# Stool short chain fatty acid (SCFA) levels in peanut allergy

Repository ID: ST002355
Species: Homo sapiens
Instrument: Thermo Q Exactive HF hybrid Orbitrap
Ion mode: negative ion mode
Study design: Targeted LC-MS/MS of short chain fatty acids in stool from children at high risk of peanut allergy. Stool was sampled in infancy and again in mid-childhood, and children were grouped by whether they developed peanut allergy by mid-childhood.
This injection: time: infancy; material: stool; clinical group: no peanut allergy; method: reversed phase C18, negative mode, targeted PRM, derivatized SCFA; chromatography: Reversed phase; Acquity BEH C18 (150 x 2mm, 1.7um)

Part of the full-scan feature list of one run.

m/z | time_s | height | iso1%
166.8940 | 362 | 6.2e3 | -
196.9467 | 362 | 1.3e4 | -
286.9965 | 362 | 7.7e3 | -
226.8977 | 362 | 6.9e3 | -
180.0410 | 362 | 6.6e3 | -
272.9215 | 362 | 6.0e3 | -
242.9899 | 362 | 6.0e3 | -
202.9182 | 362 | 5.5e3 | -
210.9834 | 362 | 5.5e3 | -
219.9311 | 363 | 5.7e3 | -
164.8355 | 363 | 8.6e3 | -
333.9386 | 363 | 5.9e3 | -
396.0514 | 363 | 5.9e3 | -
160.9148 | 363 | 5.9e3 | -
309.8800 | 364 | 9.8e3 | -
153.8678 | 364 | 1.8e4 | -
153.9961 | 364 | 9.5e3 | -
240.9942 | 364 | 8.4e3 | -
314.0823 | 364 | 8.2e3 | -
174.9980 | 364 | 6.8e3 | -
191.9294 | 364 | 5.9e3 | -
215.8866 | 364 | 1.1e4 | -
156.9151 | 364 | 7.7e3 | -
211.9924 | 364 | 6.4e3 | -
261.1348 | 365 | 1.2e4 | -
334.0664 | 365 | 8.2e3 | -
284.1418 | 365 | 6.4e3 | -
161.9023 | 365 | 7.4e3 | -
163.8463 | 366 | 6.3e3 | -
235.8612 | 366 | 1.6e4 | -
169.0500 | 366 | 6.2e3 | -
191.0195 | 367 | 1.1e4 | -
269.8454 | 367 | 9.2e3 | -
287.9131 | 367 | 5.7e3 | -
235.8635 | 368 | 1.4e4 | -
389.1242 | 368 | 1.0e4 | -
217.0128 | 368 | 6.3e3 | -
174.8284 | 368 | 6.0e3 | -
168.9804 | 368 | 6.3e3 | -
216.8688 | 368 | 6.0e3 | -
